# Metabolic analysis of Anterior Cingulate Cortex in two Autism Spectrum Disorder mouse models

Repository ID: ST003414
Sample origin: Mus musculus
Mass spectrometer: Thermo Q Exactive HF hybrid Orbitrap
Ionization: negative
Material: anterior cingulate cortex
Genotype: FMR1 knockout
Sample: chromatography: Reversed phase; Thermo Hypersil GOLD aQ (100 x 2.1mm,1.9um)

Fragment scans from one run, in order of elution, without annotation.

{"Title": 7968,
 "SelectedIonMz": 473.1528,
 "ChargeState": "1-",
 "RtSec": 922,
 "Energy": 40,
 "Mz": [473.1540, 459.1356, 455.1400, 441.1282, 423.1158, 411.1729, 309.1370, 302.3008, 283.2741, 270.9208, 228.9295, 155.9490, 87.9502],
 "intensity": [100, 11, 13, 12, 16, 9, 11, 23, 8, 16, 26, 8, 10]}

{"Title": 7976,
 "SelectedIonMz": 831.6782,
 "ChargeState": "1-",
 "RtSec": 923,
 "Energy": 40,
 "Mz": [547.4034, 302.2967, 283.2650],
 "intensity": [5, 5, 100]}

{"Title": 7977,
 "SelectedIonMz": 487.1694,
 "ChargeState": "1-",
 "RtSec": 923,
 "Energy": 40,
 "Mz": [487.1704, 455.1393, 429.9757, 425.4491, 423.1169, 337.0500, 302.3013, 284.9384, 242.9452],
 "intensity": [100, 25, 11, 11, 13, 10, 44, 14, 18]}

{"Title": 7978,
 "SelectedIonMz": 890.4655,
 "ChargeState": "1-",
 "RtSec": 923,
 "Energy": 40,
 "Mz": [890.4557, 719.8610, 302.2930, 283.2656, 255.2348, 196.8975, 193.0140, 116.8793, 115.9208, 111.9448, 102.9442, 99.9266, 78.9594, 78.9452],
 "intensity": [22, 16, 34, 45, 17, 19, 16, 16, 26, 14, 13, 21, 100, 14]}

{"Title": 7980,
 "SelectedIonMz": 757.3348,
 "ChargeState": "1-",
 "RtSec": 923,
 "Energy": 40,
 "Mz": [646.7482, 573.4700, 519.2076, 496.3508, 302.3039, 130.9445, 115.9211, 96.0378, 74.0150, 55.9717],
 "intensity": [14, 14, 16, 12, 17, 45, 100, 11, 11, 11]}

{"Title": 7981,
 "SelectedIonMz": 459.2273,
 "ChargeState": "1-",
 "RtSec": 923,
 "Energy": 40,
 "Mz": [459.2277, 424.9289, 302.3016, 283.2650, 249.0302, 243.7397, 123.0918, 89.9262, 59.0141],
 "intensity": [70, 12, 34, 100, 13, 11, 15, 14, 52]}

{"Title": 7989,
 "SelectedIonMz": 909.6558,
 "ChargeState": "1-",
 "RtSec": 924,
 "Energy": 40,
 "Mz": [738.7492, 625.3837, 381.1606, 363.1498, 302.3092, 283.2623, 172.9345],
 "intensity": [7, 74, 100, 36, 10, 9, 8]}

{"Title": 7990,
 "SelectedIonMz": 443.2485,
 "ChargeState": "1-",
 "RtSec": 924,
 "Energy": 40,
 "Mz": [440.2974, 428.2191, 360.1563, 359.1537, 302.3017, 75.0333, 65.9046],
 "intensity": [8, 59, 100, 16, 16, 7, 6]}

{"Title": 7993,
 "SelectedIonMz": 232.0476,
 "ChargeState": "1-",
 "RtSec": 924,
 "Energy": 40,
 "Mz": [232.0468, 143.9259, 142.9252, 85.1126, 59.0140],
 "intensity": [100, 14, 14, 8, 38]}

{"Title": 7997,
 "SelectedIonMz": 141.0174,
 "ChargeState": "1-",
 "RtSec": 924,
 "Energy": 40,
 "Mz": [114.1718, 102.5697, 102.3096, 92.7739, 59.0189, 59.0140],
 "intensity": [25, 21, 24, 22, 19, 100]}

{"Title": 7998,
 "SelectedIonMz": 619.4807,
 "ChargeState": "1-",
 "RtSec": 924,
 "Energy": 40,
 "Mz": [415.3139, 378.8752, 316.7395, 302.2857, 283.2654, 259.7842, 248.0662, 172.9474, 149.1248, 118.1482, 110.1267],
 "intensity": [4, 4, 3, 8, 100, 4, 3, 3, 3, 3, 3]}

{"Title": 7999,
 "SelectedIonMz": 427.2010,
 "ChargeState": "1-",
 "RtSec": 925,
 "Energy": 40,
 "Mz": [411.1710, 395.1772, 379.1437, 363.1517, 362.7049, 302.3104, 302.2686, 222.1775, 214.9799, 200.9889, 182.9790, 168.9636, 99.9260],
 "intensity": [7, 21, 4, 6, 5, 14, 10, 4, 5, 5, 100, 48, 4]}

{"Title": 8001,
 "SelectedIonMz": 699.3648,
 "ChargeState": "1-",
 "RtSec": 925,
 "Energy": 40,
 "Mz": [699.3660, 455.1388, 440.9635, 423.1176, 395.1765, 302.2808, 281.2467, 172.9254, 137.0486],
 "intensity": [100, 22, 10, 16, 13, 42, 16, 10, 8]}

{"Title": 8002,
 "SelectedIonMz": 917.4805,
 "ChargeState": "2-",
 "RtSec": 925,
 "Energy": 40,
 "Mz": [917.4811, 824.8842, 594.5610, 350.6470, 302.2780, 290.0884, 284.2683, 283.2630, 208.5560, 132.0179],
 "intensity": [100, 12, 11, 12, 23, 24, 15, 15, 13, 12]}

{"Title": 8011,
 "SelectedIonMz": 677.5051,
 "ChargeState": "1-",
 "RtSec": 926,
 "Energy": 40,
 "Mz": [394.0732, 344.3209, 302.2760, 283.2650, 165.8225, 152.1195],
 "intensity": [4, 4, 11, 100, 4, 4]}

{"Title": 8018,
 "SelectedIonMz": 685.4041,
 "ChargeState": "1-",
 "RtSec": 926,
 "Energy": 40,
 "Mz": [671.3851, 636.4649, 625.3821, 441.1264, 425.0929, 423.1166, 381.1602, 365.1307, 363.1495, 242.2355, 210.9557, 180.8308, 115.9712, 104.9841, 74.9752, 59.0143],
 "intensity": [3, 3, 50, 7, 4, 9, 100, 8, 32, 3, 8, 3, 3, 3, 2, 4]}

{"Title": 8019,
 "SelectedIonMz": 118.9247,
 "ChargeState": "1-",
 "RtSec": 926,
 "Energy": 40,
 "Mz": [118.9246, 115.8995, 101.9244, 99.9258],
 "intensity": [100, 1, 2, 2]}

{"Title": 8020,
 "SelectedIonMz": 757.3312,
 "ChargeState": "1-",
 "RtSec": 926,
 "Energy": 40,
 "Mz": [655.8611, 375.0007, 302.3123, 302.2735, 296.1463, 283.2655, 254.7778, 130.9449, 115.9212, 54.0162],
 "intensity": [9, 10, 22, 20, 9, 10, 10, 37, 100, 9]}

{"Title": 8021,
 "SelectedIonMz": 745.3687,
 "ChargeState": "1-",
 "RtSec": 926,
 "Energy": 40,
 "Mz": [703.4314, 685.3447, 501.0947, 423.1158, 302.2849, 281.2485, 225.8559, 136.0585, 122.8555],
 "intensity": [24, 100, 59, 28, 90, 36, 19, 21, 22]}

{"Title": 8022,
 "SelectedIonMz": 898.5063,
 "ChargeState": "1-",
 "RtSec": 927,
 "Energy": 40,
 "Mz": [811.4723, 608.5709, 575.4350, 401.9770, 364.9154, 356.3433, 302.2850, 283.2638, 248.7338, 152.9959, 152.8408, 148.1060, 78.9592],
 "intensity": [53, 27, 22, 21, 25, 22, 73, 89, 26, 54, 22, 26, 100]}

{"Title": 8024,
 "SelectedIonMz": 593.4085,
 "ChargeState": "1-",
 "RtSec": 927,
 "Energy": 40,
 "Mz": [302.3027, 217.2200, 172.9557, 107.1481, 77.9624],
 "intensity": [100, 69, 92, 65, 66]}

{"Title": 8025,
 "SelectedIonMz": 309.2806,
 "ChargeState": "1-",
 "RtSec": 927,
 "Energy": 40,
 "Mz": [309.2804, 302.2845],
 "intensity": [100, 1]}

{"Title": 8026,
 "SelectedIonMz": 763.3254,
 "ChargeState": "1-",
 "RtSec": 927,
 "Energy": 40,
 "Mz": [519.1032, 501.0907, 359.9464, 274.8818, 207.2232],
 "intensity": [31, 28, 10, 100, 11]}

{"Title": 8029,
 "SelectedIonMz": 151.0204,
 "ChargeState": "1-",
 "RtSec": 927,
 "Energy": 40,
 "Mz": [151.0243, 136.0164, 132.0130, 131.0143, 118.9006, 86.1076],
 "intensity": [12, 12, 46, 100, 13, 6]}

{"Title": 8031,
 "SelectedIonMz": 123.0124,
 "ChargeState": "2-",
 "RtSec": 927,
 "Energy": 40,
 "Mz": [123.0120, 114.8579, 112.0150, 108.9966, 94.9809, 93.6277, 90.9860, 76.9703, 66.5400, 60.9753],
 "intensity": [9, 3, 3, 100, 10, 3, 29, 14, 3, 23]}

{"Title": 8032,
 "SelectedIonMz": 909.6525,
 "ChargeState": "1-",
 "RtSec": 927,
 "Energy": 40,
 "Mz": [756.1425, 625.3818, 490.3371, 388.8343, 381.1591, 363.1498, 302.3011, 302.2656, 283.2631, 234.8396],
 "intensity": [12, 100, 10, 11, 100, 37, 36, 15, 18, 9]}

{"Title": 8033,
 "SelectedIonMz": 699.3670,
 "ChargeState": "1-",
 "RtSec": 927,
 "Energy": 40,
 "Mz": [699.3652, 639.3929, 455.1417, 395.1758, 302.2807, 294.1867, 281.2514],
 "intensity": [100, 12, 22, 26, 40, 11, 11]}

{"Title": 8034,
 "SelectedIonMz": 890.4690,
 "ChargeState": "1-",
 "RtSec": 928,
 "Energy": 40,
 "Mz": [441.4569, 395.9616, 302.3051, 283.2655, 199.7878, 179.8927, 78.9593],
 "intensity": [30, 34, 100, 53, 30, 40, 97]}

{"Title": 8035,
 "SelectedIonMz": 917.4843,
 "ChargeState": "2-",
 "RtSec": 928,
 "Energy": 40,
 "Mz": [1545.8790, 1544.8698, 917.4786, 606.2965, 509.4369, 302.2866, 290.0898, 283.2609, 133.5461],
 "intensity": [17, 16, 100, 13, 12, 16, 29, 12, 11]}

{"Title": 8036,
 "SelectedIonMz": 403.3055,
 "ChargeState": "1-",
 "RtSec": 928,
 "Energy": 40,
 "Mz": [283.2657, 155.8695, 117.0369],
 "intensity": [64, 32, 100]}

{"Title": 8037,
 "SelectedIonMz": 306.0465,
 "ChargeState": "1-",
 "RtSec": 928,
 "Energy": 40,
 "Mz": [306.0435, 288.0374, 191.0737, 175.0222, 174.0253, 79.0671],
 "intensity": [41, 100, 40, 66, 50, 30]}

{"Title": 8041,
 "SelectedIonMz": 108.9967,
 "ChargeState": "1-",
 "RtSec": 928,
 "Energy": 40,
 "Mz": [108.9966, 94.9809, 90.9861, 76.9704, 60.9754],
 "intensity": [30, 23, 7, 100, 6]}

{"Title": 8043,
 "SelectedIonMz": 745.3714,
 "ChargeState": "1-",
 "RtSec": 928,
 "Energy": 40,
 "Mz": [685.3441, 575.1689, 501.0954, 423.1099, 302.3105, 302.2705, 189.1029, 164.1942],
 "intensity": [100, 26, 85, 37, 41, 56, 24, 25]}

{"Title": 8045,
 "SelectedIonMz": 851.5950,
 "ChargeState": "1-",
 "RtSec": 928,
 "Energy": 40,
 "Mz": [851.5870, 607.3743, 603.4667, 302.3138, 302.2741, 249.1653, 148.1502, 122.8587, 94.9915],
 "intensity": [60, 100, 20, 42, 45, 19, 18, 21, 19]}

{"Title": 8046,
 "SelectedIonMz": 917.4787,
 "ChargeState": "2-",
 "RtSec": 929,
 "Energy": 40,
 "Mz": [1544.8546, 917.4788, 382.5250, 302.2937, 290.0907, 219.4183],
 "intensity": [19, 100, 9, 10, 25, 9]}

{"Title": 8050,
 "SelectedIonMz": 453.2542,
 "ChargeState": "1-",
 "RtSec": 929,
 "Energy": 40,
 "Mz": [393.2313, 303.1811, 302.3033, 149.0102, 118.0464, 112.9655, 59.0140],
 "intensity": [19, 5, 12, 8, 3, 3, 100]}

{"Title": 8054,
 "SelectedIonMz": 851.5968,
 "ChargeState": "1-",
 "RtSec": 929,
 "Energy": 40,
 "Mz": [851.5846, 637.0192, 607.3741, 437.1691, 78.9594, 77.9807],
 "intensity": [60, 20, 100, 31, 15, 18]}

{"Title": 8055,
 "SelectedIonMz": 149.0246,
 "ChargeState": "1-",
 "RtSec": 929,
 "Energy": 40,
 "Mz": [125.0112],
 "intensity": [100]}

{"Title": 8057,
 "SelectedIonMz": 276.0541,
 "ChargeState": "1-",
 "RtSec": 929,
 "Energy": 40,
 "Mz": [145.0295, 131.0145, 130.0179, 73.9058],
 "intensity": [44, 100, 87, 31]}

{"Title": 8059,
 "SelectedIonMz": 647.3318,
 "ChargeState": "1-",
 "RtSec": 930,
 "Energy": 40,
 "Mz": [647.3332, 282.2985, 182.7055, 79.6295, 59.6873],
 "intensity": [100, 31, 36, 28, 28]}

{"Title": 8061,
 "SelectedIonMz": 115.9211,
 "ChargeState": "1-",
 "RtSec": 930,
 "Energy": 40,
 "Mz": [115.9210, 100.9262, 99.9261],
 "intensity": [100, 1, 39]}

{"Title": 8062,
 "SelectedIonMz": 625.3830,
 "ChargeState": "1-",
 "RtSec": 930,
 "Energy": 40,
 "Mz": [625.3824, 609.3528, 565.5414, 381.1602, 365.1291, 363.1500, 210.9566],
 "intensity": [22, 2, 3, 100, 8, 32, 6]}

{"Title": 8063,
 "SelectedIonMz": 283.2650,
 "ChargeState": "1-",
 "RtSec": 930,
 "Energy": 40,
 "Mz": [283.2649, 70.8153],
 "intensity": [100, 1]}

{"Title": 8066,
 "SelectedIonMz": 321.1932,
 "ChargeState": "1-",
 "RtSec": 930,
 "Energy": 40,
 "Mz": [321.1925, 305.1611, 303.1828, 302.2802, 287.1510, 150.9897, 134.9943, 94.9809, 76.9704, 74.9910, 62.9962],
 "intensity": [100, 8, 41, 4, 4, 7, 5, 12, 45, 4, 3]}

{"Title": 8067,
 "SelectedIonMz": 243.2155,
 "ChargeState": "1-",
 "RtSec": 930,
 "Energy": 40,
 "Mz": [243.2154, 142.9254, 141.9290, 112.1256, 75.0086],
 "intensity": [100, 51, 27, 7, 5]}

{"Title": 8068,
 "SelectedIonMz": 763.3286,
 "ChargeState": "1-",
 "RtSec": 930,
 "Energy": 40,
 "Mz": [535.7877, 519.1050, 501.0928, 302.2932, 274.8824, 120.0809],
 "intensity": [10, 32, 33, 12, 100, 9]}

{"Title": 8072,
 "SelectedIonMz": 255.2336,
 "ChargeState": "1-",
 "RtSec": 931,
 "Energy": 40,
 "Mz": [255.2338, 116.9296],
 "intensity": [100, 1]}

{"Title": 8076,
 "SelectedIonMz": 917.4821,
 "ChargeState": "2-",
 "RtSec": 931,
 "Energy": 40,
 "Mz": [1544.8909, 1445.0179, 934.0608, 917.4835, 843.5667, 785.8351, 405.5412, 389.5797, 302.2889, 290.0900, 283.2658, 244.2349, 132.9493],
 "intensity": [8, 8, 5, 100, 7, 5, 6, 5, 21, 16, 6, 5, 6]}

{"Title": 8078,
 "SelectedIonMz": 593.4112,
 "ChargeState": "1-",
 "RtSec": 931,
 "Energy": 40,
 "Mz": [425.5006, 302.2937, 183.8948, 136.9968],
 "intensity": [47, 100, 47, 48]}

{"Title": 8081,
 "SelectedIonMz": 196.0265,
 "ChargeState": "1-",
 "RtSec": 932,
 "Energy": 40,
 "Mz": [178.0167, 176.0210, 133.0103, 132.0132],
 "intensity": [24, 70, 64, 100]}

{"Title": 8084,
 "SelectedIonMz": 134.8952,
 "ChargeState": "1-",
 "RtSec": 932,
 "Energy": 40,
 "Mz": [134.8951, 120.9775, 99.9262],
 "intensity": [100, 1, 5]}

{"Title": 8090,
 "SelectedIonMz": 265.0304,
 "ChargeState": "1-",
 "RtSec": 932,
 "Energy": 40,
 "Mz": [265.0312, 221.0239, 133.0095, 96.9603, 78.9987],
 "intensity": [26, 24, 100, 12, 8]}

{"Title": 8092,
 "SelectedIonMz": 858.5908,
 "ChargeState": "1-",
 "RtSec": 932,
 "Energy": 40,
 "Mz": [847.3056, 310.2824, 309.2800, 288.6963, 255.2336, 78.9591],
 "intensity": [21, 32, 100, 21, 25, 56]}

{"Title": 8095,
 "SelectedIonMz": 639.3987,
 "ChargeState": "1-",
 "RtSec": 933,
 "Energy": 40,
 "Mz": [639.3997, 395.1757, 379.1444, 363.1493, 302.2988, 233.0420, 224.9709, 217.9750],
 "intensity": [35, 100, 5, 39, 3, 3, 4, 3]}

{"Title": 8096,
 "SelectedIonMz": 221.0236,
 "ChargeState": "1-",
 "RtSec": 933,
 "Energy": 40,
 "Mz": [221.0237, 209.0252, 201.0143, 177.0173, 142.9261, 142.8795, 89.0027, 64.0053, 52.0603],
 "intensity": [100, 3, 3, 4, 3, 3, 11, 3, 2]}

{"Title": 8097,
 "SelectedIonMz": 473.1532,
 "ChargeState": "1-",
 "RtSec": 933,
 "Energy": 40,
 "Mz": [473.1527, 464.5304, 455.1403, 441.1219, 423.1163, 302.9494, 302.2781, 233.8434, 228.9308, 217.8737],
 "intensity": [100, 6, 8, 5, 17, 6, 6, 6, 23, 7]}

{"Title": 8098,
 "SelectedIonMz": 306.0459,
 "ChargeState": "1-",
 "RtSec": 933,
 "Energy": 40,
 "Mz": [302.3078, 292.9592, 288.0345, 175.0212, 174.0241, 149.1139, 131.0130, 115.0543],
 "intensity": [62, 26, 100, 86, 94, 26, 27, 22]}

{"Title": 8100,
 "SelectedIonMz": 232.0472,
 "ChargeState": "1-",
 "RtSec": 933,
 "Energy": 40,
 "Mz": [232.0479, 143.9257, 142.9256, 115.9220, 84.0185, 71.1054, 59.0140],
 "intensity": [100, 18, 22, 10, 8, 9, 45]}

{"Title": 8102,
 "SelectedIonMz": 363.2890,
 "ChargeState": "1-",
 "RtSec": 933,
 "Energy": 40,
 "Mz": [361.2365, 359.2167, 321.1928, 309.2802, 302.2797, 289.7296, 261.0615, 129.9088, 89.0962, 62.9337, 61.0316, 60.9785],
 "intensity": [57, 24, 30, 100, 73, 17, 23, 20, 17, 19, 18, 19]}

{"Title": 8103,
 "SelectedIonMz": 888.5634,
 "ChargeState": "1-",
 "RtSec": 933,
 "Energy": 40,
 "Mz": [814.5149, 643.7635, 508.8946, 485.2699, 255.2317, 78.9593, 77.1085, 72.9012, 69.8782],
 "intensity": [86, 49, 43, 52, 100, 68, 51, 47, 46]}
